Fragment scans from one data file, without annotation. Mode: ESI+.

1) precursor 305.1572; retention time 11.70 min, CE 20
#m/z  Height
305.157  100

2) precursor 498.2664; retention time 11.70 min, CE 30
#m/z  Height
114.066  100

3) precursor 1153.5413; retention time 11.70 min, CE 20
#m/z  Height
171.076  3
188.103  9
211.144  4
216.098  39
255.109  5
273.120  33
286.177  24
290.139  8
312.121  5
316.162  5
326.146  8
344.157  47
345.160  5
353.219  8
381.214  13
456.246  100
457.248  16

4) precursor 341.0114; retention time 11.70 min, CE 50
#m/z  Height
56.964  5
97.991  30
116.001  64
134.012  55
152.023  6
164.070  3
198.007  4
205.004  5
206.012  7
210.969  4
223.015  36
224.022  8
238.038  10
241.025  100
242.029  5
256.049  8
259.036  25
264.041  3

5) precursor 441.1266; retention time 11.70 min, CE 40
#m/z  Height
134.959  8
136.975  10
148.974  3
150.990  7
160.975  14
162.990  45
177.006  14
178.985  11
181.001  23
189.006  11
191.021  6
195.016  6
202.996  4
205.001  24
207.016  100
221.032  38
233.032  3
249.027  12
251.043  98
252.040  3
265.022  9
265.058  7
277.058  7
295.069  81
309.048  4
309.085  4
321.085  3
339.095  32
353.074  21
383.122  55
384.119  4
439.112  3
441.127  34

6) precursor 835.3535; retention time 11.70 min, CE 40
#m/z  Height
429.171  100

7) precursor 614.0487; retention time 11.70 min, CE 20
#m/z  Height
299.983  7
317.993  100
318.997  4
336.004  44
358.058  3
438.015  10
458.005  6
476.016  12
494.026  6

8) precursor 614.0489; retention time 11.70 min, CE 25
#m/z  Height
299.983  7
317.993  100
318.997  4
336.004  42
358.058  3

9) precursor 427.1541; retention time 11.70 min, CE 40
#m/z  Height
150.076  100

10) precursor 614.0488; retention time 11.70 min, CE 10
#m/z  Height
299.983  2
317.993  10
336.004  4
438.015  22
439.018  1
456.026  2
458.005  17
476.016  43
477.020  3
494.026  8
534.138  3
614.048  100

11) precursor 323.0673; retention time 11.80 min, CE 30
#m/z  Height
119.085  4
137.096  7
165.090  4
203.974  4
221.984  100
239.995  18
323.065  10

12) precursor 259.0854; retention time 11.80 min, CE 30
#m/z  Height
56.965  7
91.054  4
127.007  15
138.055  3
143.987  5
145.017  42
153.022  12
160.990  5
163.028  23
170.027  4
170.995  4
171.033  92
172.036  5
175.086  5
189.006  4
189.044  100
190.047  4
192.033  3
194.974  28
194.996  6
207.054  18
207.876  5
212.985  5
213.007  5
217.990  4
223.064  5
236.001  4
241.075  77
242.078  7
259.085  60

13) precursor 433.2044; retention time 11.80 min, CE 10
#m/z  Height
53.993  1
60.923  1
74.931  2
84.907  1
86.878  2
125.118  1
128.954  2
191.775  2
269.796  2
305.154  2
349.663  2
387.097  3
392.333  2
433.204  100

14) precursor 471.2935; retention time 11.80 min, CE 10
#m/z  Height
99.058  1
147.906  1
167.984  1
178.226  3
211.146  2
229.130  17
293.154  2
295.118  2
391.422  2
411.058  3
427.960  2
431.048  2
462.788  2
471.293  100

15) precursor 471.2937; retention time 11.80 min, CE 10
#m/z  Height
56.066  2
178.226  4
229.130  13
234.995  2
255.204  2
260.882  2
343.002  2
376.320  2
381.923  2
423.896  2
462.156  2
465.768  2
471.293  100

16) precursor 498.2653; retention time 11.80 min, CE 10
#m/z  Height
114.066  100
191.084  4
385.206  5
498.267  23

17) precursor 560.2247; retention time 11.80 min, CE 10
#m/z  Height
77.915  2
137.947  2
140.981  2
146.963  2
198.987  2
312.151  2
384.192  4
443.983  2
486.570  2
560.225  100

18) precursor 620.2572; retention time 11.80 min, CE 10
#m/z  Height
64.973  3
147.865  4
156.156  3
178.228  6
182.165  3
203.240  4
258.848  4
460.747  4
478.421  4
532.650  4
560.225  100
597.698  4
620.256  6

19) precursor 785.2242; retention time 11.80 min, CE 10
#m/z  Height
290.139  4
496.092  100

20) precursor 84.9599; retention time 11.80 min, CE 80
#m/z  Height
56.965  100

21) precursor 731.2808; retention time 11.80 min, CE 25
#m/z  Height
178.228  5
269.106  3
281.106  3
297.101  6
315.112  3
323.117  4
325.097  14
339.113  4
343.107  15
357.122  5
367.108  5
385.071  5
385.118  59
403.081  4
403.128  100
421.139  7
426.146  3
445.139  3
459.117  8
471.120  13
501.131  4
555.250  11

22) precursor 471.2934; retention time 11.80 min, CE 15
#m/z  Height
183.129  3
229.130  91
250.101  3
275.816  4
295.129  6
295.152  6
311.160  3
345.236  3
377.890  3
431.051  4
453.085  3
471.293  100

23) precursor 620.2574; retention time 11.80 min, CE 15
#m/z  Height
59.938  3
168.891  4
209.129  5
209.896  4
253.732  4
269.160  8
272.957  3
384.192  11
385.369  4
467.028  3
506.564  4
524.824  3
560.225  100
569.297  4

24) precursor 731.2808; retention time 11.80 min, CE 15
#m/z  Height
117.942  3
383.237  3
385.117  32
391.017  4
403.128  33
431.121  4
445.139  5
471.118  18
473.133  4
489.129  3
501.129  9
512.750  3
524.536  3
543.139  16
555.249  100
559.534  3
561.150  49
704.152  3
731.281  9

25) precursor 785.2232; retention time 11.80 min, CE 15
#m/z  Height
178.227  5
187.108  5
290.138  9
416.125  3
434.065  4
460.117  4
496.092  100

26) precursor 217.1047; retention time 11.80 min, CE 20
#m/z  Height
217.105  100

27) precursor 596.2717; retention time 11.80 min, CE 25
#m/z  Height
177.055  7
258.186  100
596.271  82

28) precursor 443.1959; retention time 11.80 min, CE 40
#m/z  Height
145.017  6
163.028  5
171.033  13
189.044  19
207.054  5
241.075  66
259.086  100
277.096  4

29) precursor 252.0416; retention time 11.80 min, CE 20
#m/z  Height
68.016  3
69.924  3
84.960  3
117.873  3
137.965  2
147.117  2
149.023  6
162.991  3
163.988  21
179.983  6
181.999  33
191.012  3
205.999  13
206.070  8
208.014  70
210.903  6
211.064  4
223.904  7
224.081  6
228.913  17
228.924  10
229.002  3
229.016  5
229.038  4
229.075  10
244.105  3
250.025  11
252.041  100

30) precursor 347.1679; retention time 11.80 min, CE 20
#m/z  Height
166.050  1
178.226  1
182.081  1
185.117  1
186.120  1
283.117  1
287.103  1
301.119  1
329.113  1
347.168  100

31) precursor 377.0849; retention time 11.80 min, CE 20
#m/z  Height
136.048  5
199.022  5
201.052  100
243.088  6
377.085  24

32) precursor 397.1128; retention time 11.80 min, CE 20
#m/z  Height
56.985  3
110.965  3
114.066  4
116.977  3
168.111  4
175.112  6
221.081  100
221.116  6
221.129  4
299.082  3
323.302  4
348.262  4
380.129  3
397.111  15

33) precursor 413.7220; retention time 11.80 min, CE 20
#m/z  Height
77.924  10
98.962  9
99.928  9
110.932  14
121.036  9
177.055  47
178.812  15
221.082  16
232.929  16
237.044  35
237.076  33
237.102  42
238.046  15
238.107  34
250.100  15
255.054  100
293.111  43
297.065  22
363.242  13
374.168  13

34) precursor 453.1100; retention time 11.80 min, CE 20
#m/z  Height
67.954  6
87.060  5
102.081  5
130.066  7
140.933  4
141.169  5
144.132  4
208.927  5
217.030  5
277.016  5
277.075  13
277.142  11
277.178  11
295.027  5
295.085  18
319.086  60
322.823  4
337.095  6
351.071  5
366.052  4
380.435  5
393.086  100
395.018  5
405.086  8
407.065  5
425.076  12
435.074  8
435.157  5
453.105  74

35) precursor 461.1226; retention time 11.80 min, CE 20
#m/z  Height
174.969  5
225.057  4
243.068  6
247.129  4
248.969  4
267.067  12
285.078  15
290.991  5
297.079  4
313.074  5
325.074  5
341.056  6
341.072  3
355.072  7
359.067  5
373.083  4
383.079  11
401.090  100
415.093  29
433.104  15

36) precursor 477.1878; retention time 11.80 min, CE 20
#m/z  Height
182.097  100
301.156  7
477.188  5

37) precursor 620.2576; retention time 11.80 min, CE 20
#m/z  Height
66.070  3
135.918  4
148.113  5
178.226  4
192.103  6
205.208  4
209.129  12
260.963  5
352.102  5
355.706  5
377.451  4
384.193  52
417.107  7
433.937  5
500.033  5
560.225  100
611.118  4
613.566  4

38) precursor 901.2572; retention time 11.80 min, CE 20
#m/z  Height
178.226  5
459.116  100
465.133  22

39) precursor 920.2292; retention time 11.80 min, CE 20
#m/z  Height
465.132  100
466.135  11
477.088  6
478.086  66

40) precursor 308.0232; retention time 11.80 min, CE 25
#m/z  Height
114.066  4
131.049  4
177.055  9
198.970  5
220.991  4
223.005  11
224.986  5
227.001  4
231.013  4
236.985  4
239.001  15
241.017  7
266.996  17
285.007  100
295.003  3

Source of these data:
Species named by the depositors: Homo sapiens
Dataset: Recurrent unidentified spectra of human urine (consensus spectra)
